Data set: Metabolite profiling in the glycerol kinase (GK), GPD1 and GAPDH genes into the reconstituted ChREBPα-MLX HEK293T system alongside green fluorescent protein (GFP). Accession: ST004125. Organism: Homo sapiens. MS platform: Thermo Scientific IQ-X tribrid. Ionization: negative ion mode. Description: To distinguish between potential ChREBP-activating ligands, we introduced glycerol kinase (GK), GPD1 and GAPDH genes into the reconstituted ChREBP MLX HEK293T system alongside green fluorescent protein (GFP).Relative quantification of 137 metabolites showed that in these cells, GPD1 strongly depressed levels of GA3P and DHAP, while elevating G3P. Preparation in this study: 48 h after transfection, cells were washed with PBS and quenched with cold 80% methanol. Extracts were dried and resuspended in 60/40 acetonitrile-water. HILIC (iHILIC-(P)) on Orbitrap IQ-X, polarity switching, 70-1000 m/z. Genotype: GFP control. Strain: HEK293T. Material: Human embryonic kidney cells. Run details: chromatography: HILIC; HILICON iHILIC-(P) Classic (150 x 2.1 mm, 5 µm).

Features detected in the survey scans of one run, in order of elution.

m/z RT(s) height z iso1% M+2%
206.082 242 4.2e4 1 18 -
318.130 242 2.8e4 - - -
257.066 242 2.4e4 - - -
283.264 242 1.9e4 1 25 -
185.057 242 1.6e4 - - -
215.103 242 1.6e4 - - -
251.059 242 1.6e4 - - -
159.066 242 1.5e4 - - -
247.093 242 1.5e4 - - -
172.098 243 5.6e4 1 7 -
112.040 243 4.5e4 - - -
116.017 243 3.9e4 - - -
146.028 243 2.6e4 - - -
343.096 243 2.4e4 1 21 -
160.007 243 1.7e4 - - -
306.076 243 1.5e4 - - -
145.014 243 1.5e4 - - -
239.140 243 1.4e4 - - -
172.958 243 1.4e4 - - -
821.573 243 1.3e4 1 42 -
292.140 245 1.4e5 1 16 -
185.082 245 5.4e4 1 9 -
309.112 245 4.6e4 1 12 -
444.129 245 1.5e4 - - -
295.807 245 1.3e4 - - -
212.007 246 6.2e4 - - -
279.068 246 2.0e4 - - -
124.995 246 2.0e4 - - -
275.047 248 5.4e4 - - -
259.073 248 3.7e4 - - -
255.233 248 3.6e4 - - -
270.812 248 2.6e4 - - -
174.077 248 2.5e4 - - -
172.991 248 2.1e4 - - -
243.062 248 2.1e4 - - -
170.997 248 2.0e4 - - -
455.181 248 1.4e4 - - -
76.970 249 9.6e4 - - -
481.161 249 5.7e4 1 20 -
251.078 249 3.3e4 - - -
79.957 249 2.2e4 - - -
147.066 249 2.2e4 - - -
564.222 249 2.1e4 - - -
513.145 251 1.6e5 1 19 16
497.171 251 1.1e5 1 17 -
568.229 251 2.2e4 - - -
372.104 251 1.8e4 - - -
245.077 251 1.4e4 - - -
448.179 252 4.5e4 1 19 -
164.058 252 1.4e4 - - -
79.957 254 2.1e4 - - -
99.009 254 1.4e4 - - -
90.010 254 1.3e4 - - -
295.033 255 1.9e5 1 17 8
87.009 255 1.7e5 - - -
279.059 255 1.4e5 1 8 -
265.148 255 1.2e5 1 13 -
227.960 255 1.0e5 1 9 -
84.045 255 7.9e4 - - -
128.419 255 6.9e4 - - -
127.652 255 6.5e4 - - -
71.014 255 6.4e4 - - -
114.056 255 6.3e4 - - -
328.045 255 6.2e4 - - -
388.116 255 5.8e4 1 18 -
135.945 255 5.2e4 - - -
150.017 255 5.1e4 - - -
85.004 255 4.8e4 - - -
339.123 255 4.8e4 - - -
95.980 255 4.4e4 - - -
85.029 255 4.0e4 - - -
80.965 255 3.9e4 - - -
485.191 255 3.9e4 - - -
121.029 255 3.6e4 - - -
96.009 255 3.3e4 - - -
96.977 255 3.2e4 - - -
374.120 255 3.1e4 - - -
103.015 255 3.1e4 - - -
110.025 255 2.9e4 - - -
343.097 255 2.7e4 - - -
355.127 255 2.5e4 - - -
93.035 255 2.1e4 - - -
137.940 255 2.1e4 - - -
100.040 255 2.1e4 - - -
483.176 255 2.0e4 - - -
149.994 255 2.0e4 - - -
317.044 255 1.9e4 - - -
157.123 255 1.8e4 - - -
88.803 255 1.7e4 - - -
101.061 255 1.7e4 - - -
84.009 255 1.6e4 - - -
118.992 255 1.5e4 - - -
114.936 255 1.4e4 - - -
456.201 255 1.3e4 - - -
887.610 255 1.3e4 - - -
226.083 257 2.0e5 - - -
464.182 257 9.9e4 1 35 -
404.089 257 8.0e4 1 23 13
247.093 257 7.2e4 - - -
224.093 257 2.8e4 - - -
330.130 257 2.8e4 - - -
530.238 257 2.4e4 - - -
296.100 257 1.8e4 - - -
414.154 257 1.5e4 - - -
176.002 258 1.1e5 - - -
253.050 258 8.9e4 - - -
119.035 258 6.6e4 - - -
165.991 258 6.3e4 - - -
173.082 260 4.2e4 - - -
208.028 260 4.1e4 - - -
560.212 261 5.8e4 1 23 -
189.040 263 1.5e5 1 10 -
199.072 263 7.4e4 - - -
493.137 263 2.3e4 - - -
360.071 263 1.9e4 - - -
435.173 263 1.9e4 - - -
384.081 263 1.5e4 - - -
540.204 263 1.5e4 - - -
250.108 263 1.4e4 - - -
173.093 263 1.4e4 - - -
477.163 263 1.3e4 - - -
218.080 264 2.0e4 - - -
173.026 264 1.3e4 - - -
244.063 266 8.8e4 1 11 -
75.009 266 7.5e4 - - -
230.048 266 5.5e4 - - -
243.067 266 2.5e4 - - -
301.085 267 1.6e5 1 10 16
84.045 267 1.2e5 - - -
72.045 267 8.7e4 - - -
300.088 267 4.3e4 - - -
313.044 267 2.8e4 - - -
422.100 267 2.7e4 - - -
406.126 267 1.7e4 - - -
274.074 267 1.7e4 - - -
692.321 268 7.0e4 1 39 13
173.057 268 6.4e4 - - -
193.071 268 4.1e4 - - -
297.070 268 2.3e4 - - -
304.084 270 9.9e4 - - -
73.029 270 4.9e4 - - -
135.066 270 2.1e4 - - -
277.123 270 1.9e4 - - -
144.103 270 1.8e4 - - -
218.103 271 1.8e5 1 8 -
190.072 271 8.1e4 - - -
165.069 271 4.2e4 - - -
72.009 271 3.8e4 - - -
307.084 271 1.9e4 - - -
166.018 271 1.8e4 - - -
129.019 271 1.6e4 - - -
300.027 271 1.4e4 - - -
113.024 271 1.3e4 - - -
128.029 273 1.5e5 - - -
273.958 273 7.1e4 - - -
139.051 273 7.1e4 - - -
271.960 273 6.9e4 - - -
227.970 273 5.5e4 - - -
185.057 273 4.7e4 - - -
247.063 273 4.2e4 - - -
89.021 273 4.1e4 - - -
140.072 273 1.6e4 - - -
287.125 273 1.4e4 - - -
297.009 274 1.6e5 1 9 107
225.972 274 5.5e4 - - -
268.996 274 4.4e4 - - -
140.919 274 4.4e4 - - -
266.998 274 4.3e4 - - -
425.171 274 1.9e4 - - -
209.959 274 1.6e4 - - -
169.062 274 1.4e4 - - -
178.844 274 1.4e4 - - -
142.917 276 3.8e4 - - -
283.068 276 2.3e4 - - -
207.961 276 1.8e4 - - -
180.842 276 1.3e4 - - -
120.012 277 1.6e4 - - -
113.061 279 1.4e4 - - -
282.993 282 1.4e5 1 7 91
173.057 282 1.2e5 1 7 -
441.166 282 1.0e5 1 17 -
185.022 282 2.2e4 - - -
310.096 282 1.9e4 - - -
157.025 283 1.4e5 - - -
113.036 283 5.6e4 - - -
176.072 283 3.8e4 - - -
89.021 283 3.0e4 - - -
259.073 283 2.3e4 - - -
155.046 286 3.3e4 - - -
246.044 286 2.2e4 - - -
112.986 288 1.2e5 - - -
166.054 289 7.8e4 - - -
140.996 289 4.5e4 - - -
116.960 289 4.2e4 - - -
514.672 289 3.8e4 2 55 -
89.021 289 3.2e4 - - -
165.019 289 2.6e4 1 12 -
278.124 289 1.4e4 - - -
123.902 289 1.3e4 - - -
275.047 291 3.1e4 - - -
501.665 292 3.0e4 2 47 -
254.698 292 2.3e4 3 25 -
245.971 292 1.5e4 - - -
170.997 294 2.6e4 - - -
96.977 294 2.2e4 - - -
320.092 294 1.4e4 - - -
184.002 296 1.6e4 - - -
194.906 296 1.6e4 - - -
371.086 297 1.4e4 - - -
487.649 299 3.9e4 2 47 -
152.996 300 1.4e5 1 4 -
158.082 300 1.3e5 1 7 -
389.125 300 8.9e4 1 16 -
171.066 300 4.1e4 1 8 -
344.067 300 1.5e4 - - -
101.024 302 1.0e5 1 5 -
225.024 302 2.6e4 - - -
152.023 302 2.5e4 - - -
71.014 302 2.4e4 - - -
276.089 302 1.6e4 - - -
311.024 303 2.1e4 - - -
108.020 303 2.0e4 - - -
146.051 305 7.8e4 - - -
146.052 305 5.5e4 - - -
267.073 305 5.5e4 1 10 -
298.079 305 4.7e4 1 9 -
151.030 305 1.6e4 - - -
146.056 305 1.6e4 - - -
269.054 305 1.5e4 - - -
146.049 306 1.0e5 1 7 -
178.072 306 5.5e4 - - -
102.056 306 4.5e4 - - -
152.048 306 3.4e4 - - -
301.085 306 2.7e4 - - -
146.055 311 2.6e4 1 13 -
202.108 311 1.6e4 - - -
134.074 312 4.6e4 - - -
84.045 312 4.4e4 - - -
196.073 312 3.9e4 - - -
136.071 312 1.8e4 - - -
233.078 314 1.5e5 1 9 -
190.072 314 6.9e4 1 6 -
217.087 314 1.8e4 - - -
339.102 314 1.4e4 - - -
184.098 315 1.6e5 1 9 -
228.010 315 5.2e4 - - -
256.094 315 4.9e4 1 14 -
230.007 315 2.0e4 - - -
224.023 315 1.8e4 - - -
121.041 315 1.5e4 - - -
322.077 315 1.4e4 - - -
130.090 317 2.0e5 1 3 19
130.091 317 1.7e5 1 4 23
158.082 317 7.0e4 1 7 -
169.834 317 6.0e4 - - -
167.836 317 4.8e4 - - -
266.089 317 3.5e4 - - -
195.044 317 3.2e4 - - -
171.831 317 2.9e4 - - -
192.038 317 1.8e4 - - -
685.200 317 1.7e4 1 54 -
206.049 317 1.7e4 - - -
292.104 317 1.7e4 - - -
343.097 317 1.5e4 - - -
252.000 317 1.4e4 - - -
302.066 318 2.9e4 - - -
219.106 318 2.2e4 - - -
244.094 318 1.5e4 - - -
321.109 320 6.0e4 - - -
159.077 320 4.4e4 - - -
274.104 320 3.6e4 - - -
275.104 320 3.0e4 - - -
199.038 320 2.2e4 - - -
194.906 320 1.7e4 - - -
327.102 321 1.8e4 - - -
307.130 321 1.8e4 - - -
270.898 321 1.7e4 - - -
361.007 321 1.6e4 - - -
215.033 323 1.4e5 - - -
217.030 323 4.8e4 - - -
364.151 323 2.4e4 - - -
317.135 323 1.4e4 - - -
265.148 324 8.5e4 1 14 -
215.103 324 8.4e4 1 11 -
120.012 324 5.0e4 - - -
170.997 324 3.9e4 - - -
738.341 324 2.7e4 1 41 -
286.069 324 2.6e4 - - -
416.149 324 2.4e4 - - -
417.179 324 2.2e4 - - -
185.093 326 8.2e4 1 10 8
127.051 326 7.2e4 - - -
287.125 326 5.7e4 - - -
125.072 326 5.0e4 - - -
241.119 326 4.9e4 - - -
184.020 326 4.2e4 - - -
163.018 326 4.0e4 - - -
201.053 326 3.6e4 - - -
187.082 326 3.4e4 - - -
100.040 326 3.3e4 - - -
237.055 326 2.7e4 - - -
143.082 326 2.5e4 - - -
327.181 326 2.3e4 - - -
170.046 326 1.8e4 - - -
273.145 326 1.7e4 - - -
87.045 326 1.6e4 - - -
375.022 326 1.6e4 - - -
186.017 326 1.5e4 - - -
148.050 326 1.4e4 - - -
424.139 326 1.4e4 - - -
229.048 327 1.8e5 1 9 34
169.062 327 1.3e5 1 8 -
145.062 327 9.3e4 1 5 -
170.833 327 3.9e4 - - -
392.113 327 3.7e4 1 22 -
258.075 327 3.2e4 - - -
221.033 327 2.6e4 - - -
188.069 327 1.8e4 - - -
297.045 327 1.4e4 - - -
168.836 329 2.3e4 - - -
172.830 329 2.2e4 - - -
246.109 330 1.4e5 1 8 -
189.088 330 7.9e4 - - -
291.102 330 5.6e4 - - -
260.096 330 3.4e4 - - -
376.118 330 2.0e4 - - -
652.331 330 1.8e4 2 59 -
253.094 330 1.5e4 - - -
238.128 330 1.5e4 - - -
323.074 330 1.4e4 - - -
219.098 332 8.2e4 - - -
304.115 332 5.2e4 1 15 -
309.112 332 4.6e4 - - -
175.054 332 4.0e4 - - -
392.167 332 2.7e4 1 17 -
402.134 332 2.6e4 - - -
313.151 332 1.7e4 - - -
524.254 332 1.4e4 - - -
234.098 332 1.4e4 - - -
184.098 333 1.2e5 - - -
190.054 333 7.4e4 1 10 -
155.057 333 1.6e4 - - -
310.096 335 1.7e5 1 11 -
552.765 335 5.7e4 2 61 -
330.167 335 4.8e4 1 20 -
190.018 335 3.6e4 - - -
130.957 335 2.7e4 - - -
116.899 335 1.7e4 - - -
146.028 335 1.7e4 - - -
76.970 336 2.0e5 - - -
278.055 336 1.9e5 1 9 33
74.025 336 1.9e5 - - -
87.009 336 1.8e5 - - -
153.030 336 1.8e5 1 8 -
110.899 336 1.8e5 - - -
265.094 336 1.7e5 1 14 -
411.127 336 1.7e5 1 18 -
259.130 336 1.6e5 1 9 -
246.057 336 1.2e5 1 7 31
239.059 336 1.2e5 1 15 30
185.022 336 1.2e5 - - -
312.908 336 1.1e5 1 26 54
180.033 336 1.1e5 - - -
198.954 336 1.1e5 - - -
87.056 336 1.1e5 - - -
237.124 336 1.0e5 - - -
78.959 336 1.0e5 - - -
129.067 336 9.6e4 - - -
330.919 336 9.2e4 1 22 56
169.098 336 7.7e4 - - -
212.069 336 7.3e4 - - -
126.905 336 7.2e4 - - -
277.015 336 6.9e4 1 11 45
454.159 336 6.8e4 1 19 40
85.004 336 6.4e4 - - -
293.115 336 5.5e4 1 19 -
116.017 336 5.5e4 - - -
88.040 336 5.5e4 - - -
102.056 336 5.3e4 - - -
262.061 336 5.2e4 - - -
367.118 336 4.8e4 - - -
252.941 336 4.8e4 - - -
201.088 336 4.8e4 - - -
246.044 336 4.8e4 - - -
160.007 336 4.6e4 - - -
75.009 336 4.6e4 - - -
204.064 336 4.5e4 - - -
276.931 336 4.2e4 - - -
236.060 336 3.9e4 - - -
336.898 336 3.9e4 1 32 -
249.055 336 3.8e4 - - -
95.980 336 3.8e4 - - -
258.921 336 3.7e4 - - -
96.009 336 3.7e4 - - -
112.896 336 3.5e4 - - -
306.076 336 3.4e4 - - -
114.902 336 3.2e4 - - -
131.046 336 3.2e4 - - -
114.020 336 3.1e4 - - -
178.018 336 3.1e4 - - -
